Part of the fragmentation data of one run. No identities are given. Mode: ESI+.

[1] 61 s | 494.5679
494.5659 100
452.4807 7
226.9524 5
270.3130 4
453.4864 3
492.5484 2
362.9291 2
158.9669 2
491.2961 2
437.2283 1

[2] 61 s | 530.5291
530.5275 100
226.9483 17
430.9118 8
362.9291 5
158.9643 4
305.1555 3
292.1243 3
527.4330 3
527.6296 3
391.8113 2

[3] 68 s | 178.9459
101.0030 100
117.0040 15
137.0022 13
102.9989 13
162.9762 11
148.0052 9
106.9963 8
100.9463 8
138.0010 8
97.9927 8

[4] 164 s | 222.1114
222.1095 100
167.0707 16
163.1123 16
220.1029 14
134.9579 8
176.0643 7
178.9470 7
165.1245 6
162.9741 6
137.0603 6

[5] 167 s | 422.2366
222.1098 100
422.2376 26
223.1093 16
406.2472 15
377.1495 10
388.2186 10
185.1146 9
419.1665 8
134.1078 7
408.2514 6

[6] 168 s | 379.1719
185.1151 100
379.1706 28
105.0707 21
377.1874 20
186.1169 18
377.1571 16
279.0777 15
131.0873 14
376.2587 12
225.0885 11

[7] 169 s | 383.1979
185.1145 100
383.1955 67
186.1171 13
222.1102 8
277.2455 7
168.0454 7
218.0498 7
363.2176 7
196.2023 6
117.0965 6

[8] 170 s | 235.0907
140.0536 100
235.0896 52
233.1151 13
206.0869 10
141.0536 10
226.0723 8
129.1283 7
145.1115 7
192.0183 7
120.9571 7

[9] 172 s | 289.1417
275.0013 100
273.0025 70
289.1386 58
274.0092 36
287.1308 34
276.0046 31
272.1611 23
103.0528 22
230.9704 22
164.9794 21

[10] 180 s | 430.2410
430.2374 100
428.2231 24
427.2338 14
289.0976 12
137.1023 12
213.0379 12
413.2708 11
122.1002 11
412.2873 11
174.1002 11

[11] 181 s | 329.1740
329.1714 100
327.1558 64
287.1234 23
105.0697 16
161.0919 12
309.1521 11
310.1692 9
283.0681 9
272.8814 7
123.0805 7

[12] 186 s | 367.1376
367.1359 100
289.1426 43
365.1957 24
145.1044 18
140.0572 14
222.1484 13
364.1383 13
364.8546 13
185.1285 13
218.1206 10

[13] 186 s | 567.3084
567.3051 100
565.3230 23
353.1849 21
383.1992 16
293.1628 15
565.2764 13
309.1284 12
388.2110 11
564.2548 11
263.1855 10

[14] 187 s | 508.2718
508.2708 100
505.3338 42
506.3380 20
506.2448 20
506.2825 19
382.2382 18
446.2389 15
310.2070 14
202.1163 13
460.2444 12

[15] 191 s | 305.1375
305.1367 100
303.1584 9
247.1307 8
135.0940 8
232.1332 7
140.0551 7
229.0746 7
203.1459 6
235.1266 6
303.1156 6

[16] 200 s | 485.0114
483.0127 100
447.0343 47
448.0335 37
449.0268 31
383.0321 28
483.2838 20
291.1502 20
339.0993 19
454.2221 18
168.0461 17

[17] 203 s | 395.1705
395.1675 100
393.2087 6
239.0735 5
351.1228 5
172.1106 5
335.2184 5
262.0916 4
321.7142 4
331.1496 4
358.2331 4

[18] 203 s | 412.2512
412.2473 100
338.1720 27
170.0219 23
185.0467 21
274.1794 20
198.0562 15
297.1733 13
310.1456 11
409.2196 11
171.1139 10

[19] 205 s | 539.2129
539.2075 100
537.3031 12
537.2137 9
302.1779 9
536.2663 9
215.1444 9
341.1206 8
536.2042 8
500.2152 8
331.1938 8

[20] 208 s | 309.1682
309.1659 100
307.1450 12
307.2042 9
266.0697 9
225.1152 7
246.1403 7
251.1286 7
100.1239 7
266.0989 7
272.9572 6

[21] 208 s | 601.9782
527.9721 100
529.9724 61
525.9747 42
456.0172 36
454.0200 27
458.0172 25
531.9600 25
526.9744 24
268.0814 20
528.9758 15

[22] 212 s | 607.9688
531.9703 100
533.9651 33
605.9659 28
458.0171 21
532.9730 21
530.9745 20
529.9717 18
460.0184 14
459.0180 11
493.9941 11

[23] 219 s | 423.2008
423.1991 100
407.0537 32
404.2201 26
372.1998 25
409.0524 25
140.0495 19
354.1848 18
405.2266 14
421.2128 11
98.0044 11

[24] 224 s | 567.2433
567.2385 100
565.1370 13
370.1517 11
395.1627 11
452.6794 10
192.0429 9
139.1161 9
302.1310 9
215.1383 9
105.0749 9

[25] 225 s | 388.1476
388.1456 100
214.1266 11
385.2337 10
241.0874 6
311.1866 6
241.0442 6
342.2001 6
371.2616 6
386.1530 6
312.1553 5

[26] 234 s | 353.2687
353.2647 100
351.1525 21
315.1945 19
277.1425 16
227.1760 15
253.1758 15
206.1166 13
122.9768 13
254.9830 13
296.1925 12

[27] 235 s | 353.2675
353.2658 100
351.2243 11
151.0961 7
151.1157 7
279.1144 7
267.0773 6
275.1155 6
253.9978 6
312.1820 6
111.0788 5

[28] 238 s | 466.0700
466.0640 100
464.0705 73
428.0902 26
430.0892 25
168.0480 16
431.0904 16
352.1682 13
432.0853 12
112.0216 12
370.1888 11

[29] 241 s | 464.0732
464.0692 100
428.0913 39
430.0926 16
429.0969 9
427.0652 8
432.0847 8
152.0081 7
431.0937 7
424.9531 6
105.0686 6

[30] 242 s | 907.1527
466.0641 100
464.0690 81
428.0921 45
468.0610 37
430.0917 32
465.0736 28
467.0666 23
429.0970 17
469.0654 16
432.0847 11

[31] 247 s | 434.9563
187.9787 100
189.9761 90
405.9090 82
403.9114 65
375.9190 61
152.0019 34
401.9097 33
373.9180 33
247.0176 26
377.9135 21

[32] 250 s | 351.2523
351.2509 100
349.1844 6
255.0195 5
224.0568 4
293.1046 4
101.0042 4
349.2267 4
151.1476 4
269.0162 4
308.1107 4

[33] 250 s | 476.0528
143.0616 100
154.0192 30
335.9943 24
156.0158 21
476.0495 18
112.0222 17
307.9946 14
165.0762 11
162.9860 11
145.0572 10

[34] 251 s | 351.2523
351.2508 100
349.1854 11
349.2428 8
311.1460 7
318.1693 5
288.9288 5
349.1416 5
271.9296 4
163.0751 4
285.1690 4

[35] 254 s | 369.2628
369.2612 100
295.1880 68
296.1908 16
269.1721 12
254.1845 11
351.2481 8
121.0709 7
352.2589 6
113.0209 6
225.1452 6

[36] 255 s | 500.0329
500.0317 100
498.0306 50
462.0677 17
129.0460 12
408.0404 10
241.0787 10
112.0183 9
254.0603 9
498.2178 8
325.1219 8

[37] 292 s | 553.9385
553.9327 100
551.9355 51
517.9564 26
479.9785 21
515.9587 21
519.9537 15
481.9757 15
516.9579 8
482.9780 8
112.0221 7

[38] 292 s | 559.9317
557.9297 100
559.9249 25
556.9311 23
555.9362 15
519.9637 12
482.9899 11
481.9804 9
483.9821 9
399.0533 7
370.6841 7

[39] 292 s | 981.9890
555.9338 100
553.9325 85
551.9367 49
479.9816 37
517.9581 36
557.9264 29
554.9365 27
483.9769 24
515.9569 22
481.9810 22

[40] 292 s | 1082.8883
553.9347 100
555.9293 65
551.9364 60
517.9564 38
554.9354 22
515.9609 20
557.9286 18
479.9828 17
519.9555 17
481.9806 16

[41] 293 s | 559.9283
557.9257 100
559.9222 36
556.9347 31
521.9527 26
112.0195 21
519.9552 18
291.1924 17
483.9835 16
557.2661 15
485.9701 12

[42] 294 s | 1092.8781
555.9319 100
557.9273 80
556.9371 45
553.9318 44
559.9251 34
519.9539 30
558.9319 20
481.9836 18
521.9509 18
517.9564 18

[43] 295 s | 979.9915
553.9319 100
555.9315 77
551.9349 49
517.9567 41
481.9774 30
519.9540 24
518.9570 21
479.9803 19
557.9250 19
521.9473 16

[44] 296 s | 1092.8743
555.9305 100
557.9289 80
553.9353 35
559.9258 32
556.9337 32
519.9556 22
558.9310 22
554.9356 21
483.9741 15
481.9780 15

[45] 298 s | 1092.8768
555.9297 100
557.9279 83
556.9354 47
559.9255 38
519.9525 38
553.9354 37
481.9795 22
483.9761 21
521.9519 21
517.9568 19

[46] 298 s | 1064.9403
533.9872 100
553.9318 88
555.9298 67
531.9937 67
535.9838 63
498.0120 39
517.9581 31
551.9429 27
496.0115 25
534.9908 22

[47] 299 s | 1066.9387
533.9883 100
553.9310 69
535.9839 66
555.9300 56
557.9293 38
531.9869 37
536.9843 29
498.0118 27
537.9807 23
551.9349 20

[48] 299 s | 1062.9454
553.9335 100
533.9866 95
531.9912 69
535.9832 62
555.9297 61
551.9330 48
496.0134 42
498.0118 39
534.9861 26
532.9957 25

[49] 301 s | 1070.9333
535.9855 100
555.9294 95
533.9882 75
557.9289 46
537.9816 37
553.9348 33
534.9923 33
500.0084 33
498.0128 29
536.9926 28

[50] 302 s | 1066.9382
533.9897 100
535.9874 85
553.9348 74
531.9903 56
555.9316 56
537.9850 31
517.9550 29
557.9304 25
534.9939 24
556.9340 21

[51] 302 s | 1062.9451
533.9897 100
553.9343 75
531.9907 68
551.9379 58
535.9858 46
555.9336 39
498.0117 32
534.9932 28
496.0125 25
532.9948 22

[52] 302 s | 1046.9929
533.9878 100
535.9858 68
531.9916 37
537.9853 35
498.0128 21
534.9896 20
536.9892 15
532.9960 12
500.0113 12
496.0166 9

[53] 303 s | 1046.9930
533.9899 100
535.9866 68
531.9909 34
537.9832 21
534.9905 20
536.9913 12
498.0113 12
532.9941 11
500.0056 8
496.0149 6

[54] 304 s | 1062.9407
553.9321 100
533.9859 93
531.9939 63
555.9297 63
551.9402 58
535.9893 47
498.0084 32
557.9254 31
496.0248 26
532.9867 25

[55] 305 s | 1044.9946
533.9882 100
535.9843 71
531.9897 48
498.0102 29
496.0136 23
534.9902 23
537.9812 17
500.0067 15
532.9921 15
536.9877 12

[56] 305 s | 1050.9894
535.9846 100
533.9888 86
537.9818 57
536.9874 34
500.0066 31
534.9893 29
498.0115 24
531.9877 20
538.9828 17
539.9815 12

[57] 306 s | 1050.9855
535.9842 100
533.9871 63
537.9808 48
534.9860 28
536.9882 26
500.0106 25
498.0097 20
531.9880 15
539.9783 15
538.9836 15

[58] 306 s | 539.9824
537.9794 100
536.9911 22
539.9835 21
188.0544 16
504.0090 12
500.0100 10
252.0842 9
114.0155 7
198.0770 7
193.9254 7

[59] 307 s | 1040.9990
533.9883 100
531.9896 81
535.9851 32
496.0138 20
498.0109 18
532.9929 17
534.9905 15
460.0363 7
500.0073 6
424.0639 4

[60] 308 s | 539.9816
537.9833 100
536.9887 32
539.9780 28
188.0551 17
502.0165 16
500.0086 15
112.0195 11
501.0086 8
535.9885 8
466.0409 7

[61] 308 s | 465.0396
188.0515 100
189.0563 22
219.0939 18
420.2133 12
463.0458 11
395.7006 10
340.3651 9
311.1957 9
277.0531 8
462.0471 8

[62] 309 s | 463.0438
188.0522 100
463.0447 17
173.0311 13
219.0912 12
189.0548 11
190.0473 10
425.6966 9
460.2185 9
380.1707 8
133.1007 8

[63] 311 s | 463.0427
188.0524 100
189.0534 17
173.0268 13
245.1123 13
192.9570 10
339.1952 10
446.2449 10
374.9307 10
381.2231 10
174.0240 10

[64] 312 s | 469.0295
241.0768 100
469.0287 70
188.0518 21
433.0545 13
435.0462 12
242.0790 11
252.9350 10
189.0531 8
397.0690 7
173.0306 6

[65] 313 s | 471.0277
241.0757 100
469.0253 73
471.0241 70
242.0805 25
397.0805 17
433.0497 14
188.0504 12
243.0749 12
134.0963 11
437.0566 10

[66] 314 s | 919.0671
241.0766 100
471.0255 76
469.0259 75
473.0219 49
472.0274 29
470.0293 28
242.0789 24
243.0713 13
397.0755 12
399.0756 9

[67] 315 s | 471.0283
241.0755 100
469.0235 39
242.0779 18
188.0515 16
397.0718 12
433.0464 8
435.0474 5
437.0573 5
243.0755 4
252.9359 4

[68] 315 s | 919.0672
241.0752 100
471.0221 97
469.0248 72
473.0201 31
470.0270 31
472.0249 22
242.0779 19
397.0724 12
399.0705 11
435.0478 11

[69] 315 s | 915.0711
469.0251 100
241.0747 97
471.0215 81
470.0256 23
473.0157 13
472.0280 12
242.0789 12
433.0511 9
397.0735 9
250.9376 6

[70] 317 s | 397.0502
397.0453 100
395.0475 60
140.0526 50
240.9752 44
167.0252 27
238.9780 25
139.0306 21
175.0061 19
124.9713 15
242.9722 12

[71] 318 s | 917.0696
471.0220 100
469.0246 92
241.0750 49
470.0285 23
473.0183 21
472.0242 19
242.0774 6
475.0130 5
397.0717 4

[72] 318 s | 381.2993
381.2941 100
178.9883 9
113.0182 8
379.3649 8
313.1982 7
286.2498 7
189.0470 7
295.1646 7
339.2109 7
379.1905 6

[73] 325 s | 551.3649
551.3632 100
279.1903 97
313.1662 46
295.1579 40
293.2087 28
263.1312 20
280.1914 18
281.1420 14
143.0658 13
331.1763 13

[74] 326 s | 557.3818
141.0482 100
301.1738 93
541.9536 32
187.9765 25
112.0220 24
543.9511 22
479.2179 15
554.9370 15
542.9511 13
302.1732 12

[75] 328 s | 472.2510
472.2490 100
241.0770 22
301.1734 15
188.0563 13
242.0794 12
469.0193 12
243.0672 11
470.2698 11
366.1115 11
216.9696 10

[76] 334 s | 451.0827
449.2864 100
451.0816 45
449.0810 43
188.0517 21
413.1054 15
219.0972 15
404.2274 10
354.1903 9
415.1047 8
405.2276 8

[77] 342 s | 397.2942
397.2917 100
323.2209 11
254.1851 9
113.0202 7
253.1757 6
283.1913 6
295.1860 6
297.2039 6
379.2802 6
380.2828 5

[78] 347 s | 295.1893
295.1869 100
293.2094 36
293.2413 16
160.1353 11
293.1375 9
149.0186 6
283.1785 5
151.1056 5
188.0423 5
238.1232 5

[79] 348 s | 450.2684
404.2237 100
134.0942 35
219.0933 30
188.0515 28
372.2007 26
406.2127 25
182.0617 17
354.1859 17
406.2350 17
208.0743 16

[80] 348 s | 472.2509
188.0511 100
472.2503 29
189.0555 27
173.0305 10
426.2090 10
286.0169 10
229.1252 9
299.1534 8
428.1506 8
138.0942 8

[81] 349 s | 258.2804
258.2779 100
256.2965 27
237.1353 6
112.0497 6
105.0706 5
215.0882 5
247.1037 5
154.0285 5
225.1270 5
198.1246 5

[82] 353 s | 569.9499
567.9485 100
569.9456 66
533.9681 19
226.9559 15
566.9560 14
495.9937 14
498.0008 13
45.0244 10
296.0219 10
240.0103 9

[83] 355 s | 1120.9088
569.9484 100
571.9459 93
573.9395 38
567.9506 37
533.9717 29
570.9485 29
572.9468 23
535.9687 20
531.9733 19
568.9530 19

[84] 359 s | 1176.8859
629.9179 100
631.9184 85
567.9507 78
633.9156 71
565.9537 64
593.9442 51
557.9665 49
627.9214 48
436.0405 42
569.9472 41

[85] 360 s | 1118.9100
569.9514 100
571.9475 57
567.9535 55
570.9517 20
533.9739 19
531.9752 18
568.9564 17
572.9499 15
573.9442 15
495.9991 15

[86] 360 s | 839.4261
565.9432 100
566.9430 98
564.9454 56
563.9484 55
566.4444 53
565.4465 40
493.9884 39
491.9931 39
567.9421 38
438.0405 38

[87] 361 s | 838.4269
565.9409 100
567.9451 72
563.9479 55
566.9412 53
565.4408 42
562.9548 40
492.9846 39
568.9308 36
564.4438 33
566.4411 33

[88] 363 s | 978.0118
567.9501 100
569.9469 81
565.9493 60
571.9467 50
531.9753 43
433.0474 35
495.9986 30
494.0016 28
568.9531 28
497.9943 27

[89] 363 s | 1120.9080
571.9446 100
569.9452 85
567.9501 37
533.9686 28
572.9507 24
573.9408 24
535.9664 22
570.9503 20
568.9545 19
531.9720 15

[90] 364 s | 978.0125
567.9509 100
569.9476 67
565.9529 42
568.9538 29
495.9930 28
493.9989 25
571.9459 21
529.9802 21
431.0476 19
533.9739 18

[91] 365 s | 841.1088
433.0456 100
431.0487 89
395.0733 54
435.0438 27
397.0673 27
285.1043 26
432.0507 24
434.0515 12
396.0756 11
321.0793 8

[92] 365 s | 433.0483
433.0452 100
431.0477 66
395.0706 54
397.0685 27
399.0608 17
396.0752 17
285.1028 17
140.0509 6
286.1055 5
323.0719 5

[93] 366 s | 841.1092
433.0447 100
431.0488 85
395.0703 49
435.0428 31
285.1012 25
397.0703 25
432.0514 18
434.0495 14
286.1041 10
263.1218 10

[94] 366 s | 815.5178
815.5151 100
811.5763 11
431.0512 10
225.1093 10
305.1306 9
496.8972 9
574.0352 9
263.1334 8
745.7622 8
361.0451 8

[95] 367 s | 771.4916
771.4801 100
361.1897 13
360.1193 9
359.2209 8
433.0536 8
294.8892 8
301.1561 8
369.2370 8
379.1350 8
477.2378 8

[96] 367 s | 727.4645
727.4575 100
488.3146 11
329.8508 9
334.1313 9
495.2705 9
271.1289 9
332.9486 8
244.1315 8
569.9466 8
550.3005 8

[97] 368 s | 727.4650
727.4603 100
109.0265 8
629.6639 8
707.5036 7
493.8149 7
323.0549 6
370.0908 6
139.1115 6
165.1300 6
371.1636 6

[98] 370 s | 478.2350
478.2327 100
137.0813 4
451.4013 4
458.3415 4
329.1247 4
407.6752 4
177.1078 4
253.0937 3
340.2294 3
445.3411 3

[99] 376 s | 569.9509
567.9516 100
569.9495 54
532.9762 18
308.0650 15
531.9759 15
533.9750 14
235.0257 13
291.2318 13
217.0898 12
508.9752 11

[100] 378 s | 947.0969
485.0414 100
483.0437 85
447.0668 56
449.0649 44
487.0369 34
486.0440 27
484.0468 27
448.0685 16
450.0659 12
451.0626 8

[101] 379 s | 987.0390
489.0044 100
487.0071 56
490.0054 41
491.0010 41
389.1081 25
415.0500 25
488.0079 23
417.0510 14
492.0030 14
524.9786 13

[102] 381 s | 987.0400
489.0022 100
487.0052 55
491.0022 28
389.1076 20
490.0063 19
415.0550 18
417.0458 16
488.0066 14
188.0530 13
524.9770 12

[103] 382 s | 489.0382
449.0630 100
487.0390 86
451.0623 80
450.0685 49
452.0629 27
486.0421 22
448.0678 19
489.0335 17
188.0539 15
180.9972 11

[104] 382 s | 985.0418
487.0081 100
489.0068 84
491.0010 26
415.0539 25
488.0097 25
389.1097 23
490.0085 21
171.0186 17
425.0865 14
522.9868 11

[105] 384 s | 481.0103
447.0676 100
188.0522 41
449.0651 27
448.0666 26
178.9987 8
268.1353 8
479.2692 6
189.0578 6
206.9975 5

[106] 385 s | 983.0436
489.0022 100
487.0030 91
488.0063 34
415.0532 25
425.0877 25
417.0569 24
490.0018 22
490.9895 20
389.1021 19
522.9829 19

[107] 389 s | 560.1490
560.1472 100
558.1476 88
522.1705 20
524.1700 11
523.1788 5
152.0029 4

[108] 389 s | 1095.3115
558.1497 100
560.1460 97
559.1523 41
562.1467 30
522.1707 28
524.1682 24
561.1493 23
563.1434 8
523.1750 7
525.1772 7

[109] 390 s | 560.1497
558.1495 100
560.1476 99
522.1725 19
524.1694 16
523.1802 6
112.0211 5

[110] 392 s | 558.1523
558.1492 100
522.1700 17
524.1681 8
523.1720 4
308.0604 2
152.0016 2
153.9995 2
220.0497 2
251.0828 2
126.0375 2

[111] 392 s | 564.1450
562.1437 100
561.1466 40
564.1406 23
525.1726 19
524.1697 10
560.1536 8
523.1722 7
526.1635 7
562.3090 7
464.1730 7

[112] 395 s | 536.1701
143.0627 100
536.1641 29
189.9781 27
187.9789 24
396.1034 24
394.1106 19
366.1252 14
534.3547 11
515.2900 11
527.8074 10

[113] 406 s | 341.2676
341.2661 100
207.0923 11
295.0090 11
339.2481 10
274.1986 7
103.0548 6
339.2111 6
247.2482 6
339.3638 6
265.2558 6

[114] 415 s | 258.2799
258.2780 100
256.2625 16
111.1165 8
233.1166 8
237.1358 7
239.2276 7
256.2031 7
227.1237 7
149.0359 7
185.1148 7

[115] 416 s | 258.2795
258.2790 100
256.2971 14
256.2608 14
219.0962 9
111.1145 8
109.0680 8
199.1153 8
207.1711 8
245.8794 8
162.9454 7

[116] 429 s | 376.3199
376.3177 100
374.2146 12
311.2651 9
267.1623 8
301.1255 7
359.2903 7
149.0240 7
163.9786 6
292.9243 6
303.0419 6

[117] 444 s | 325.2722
325.2709 100
285.2817 13
165.0505 10
240.8742 8
272.0638 8
120.9876 8
286.3056 8
280.1960 8
189.0811 7
262.0692 7

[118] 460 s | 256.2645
256.2627 100
158.8480 2
240.2413 2
189.1578 2
168.9910 2
193.1172 2
61.9784 2
173.9740 2
213.9197 2
192.1035 2

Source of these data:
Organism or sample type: Cyanobacteria
Acquired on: maXis
Preparation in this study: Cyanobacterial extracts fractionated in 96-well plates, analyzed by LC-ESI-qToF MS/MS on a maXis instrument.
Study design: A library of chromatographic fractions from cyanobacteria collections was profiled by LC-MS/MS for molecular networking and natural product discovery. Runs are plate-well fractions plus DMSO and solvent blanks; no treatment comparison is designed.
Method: LC-ESI-qToF MS/MS, maXis
Dataset: Cyanobacteria
